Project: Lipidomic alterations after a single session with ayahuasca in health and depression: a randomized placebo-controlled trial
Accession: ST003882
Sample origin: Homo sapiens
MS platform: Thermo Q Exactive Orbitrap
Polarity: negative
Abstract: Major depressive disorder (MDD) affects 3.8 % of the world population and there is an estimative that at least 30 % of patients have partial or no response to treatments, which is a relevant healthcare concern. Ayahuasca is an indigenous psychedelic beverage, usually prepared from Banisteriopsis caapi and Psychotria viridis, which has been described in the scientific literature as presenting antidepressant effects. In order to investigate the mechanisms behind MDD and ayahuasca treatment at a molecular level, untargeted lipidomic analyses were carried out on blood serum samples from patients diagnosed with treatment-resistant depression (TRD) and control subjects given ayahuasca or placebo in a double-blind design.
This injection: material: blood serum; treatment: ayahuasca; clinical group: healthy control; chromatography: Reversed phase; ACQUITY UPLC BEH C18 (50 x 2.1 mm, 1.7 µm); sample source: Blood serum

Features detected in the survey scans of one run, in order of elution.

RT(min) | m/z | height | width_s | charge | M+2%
12.13 | 431.1913 | 3.1e5 | 26 | - | -
12.13 | 395.1658 | 2.4e5 | 6 | - | -
12.14 | 215.1288 | 4.5e5 | 74 | - | -
12.14 | 321.1554 | 3.4e5 | 74 | - | -
12.14 | 369.1680 | 3.0e5 | 11 | - | -
12.14 | 280.9787 | 2.8e5 | 4 | - | -
12.14 | 471.2595 | 2.8e5 | 5 | - | -
12.14 | 253.1433 | 2.7e5 | 17 | - | -
12.15 | 315.1810 | 4.6e5 | 104 | - | -
12.15 | 209.9489 | 3.1e5 | 11 | - | -
12.16 | 363.2026 | 5.0e5 | 85 | - | -
12.16 | 343.1398 | 3.1e5 | 20 | - | -
12.16 | 352.2128 | 3.0e5 | 20 | - | -
12.16 | 194.9886 | 1.9e5 | 6 | - | -
12.17 | 285.2707 | 4.8e5 | 96 | - | -
12.17 | 320.1097 | 3.0e5 | 23 | - | -
12.17 | 355.1760 | 2.8e5 | 8 | - | -
12.17 | 329.1970 | 2.8e5 | 7 | - | -
12.17 | 589.3585 | 2.5e5 | 5 | - | -
12.17 | 131.0713 | 2.3e5 | 6 | - | -
12.17 | 197.1183 | 2.3e5 | 4 | - | -
12.17 | 214.1893 | 2.3e5 | 9 | - | -
12.17 | 459.2961 | 2.2e5 | 16 | - | -
12.17 | 325.1418 | 2.1e5 | 9 | - | -
12.18 | 255.0875 | 3.1e5 | 41 | - | -
12.18 | 423.4205 | 2.9e5 | 14 | - | -
12.18 | 125.0431 | 2.5e5 | 4 | - | -
12.20 | 173.1182 | 4.3e5 | 103 | - | -
12.20 | 531.3170 | 3.3e5 | 57 | - | -
12.20 | 203.0925 | 2.9e5 | 19 | - | -
12.20 | 323.1264 | 2.8e5 | 12 | - | -
12.20 | 523.2552 | 2.5e5 | 6 | - | -
12.20 | 154.9473 | 2.3e5 | 6 | - | -
12.20 | 279.1003 | 2.1e5 | 7 | - | -
12.21 | 329.2332 | 4.1e5 | 86 | - | -
12.21 | 485.3084 | 3.3e5 | 45 | - | -
12.21 | 439.2102 | 2.7e5 | 6 | - | -
12.21 | 267.1237 | 2.6e5 | 13 | - | -
12.21 | 515.3002 | 2.2e5 | 4 | - | -
12.21 | 365.2360 | 1.9e5 | 8 | - | -
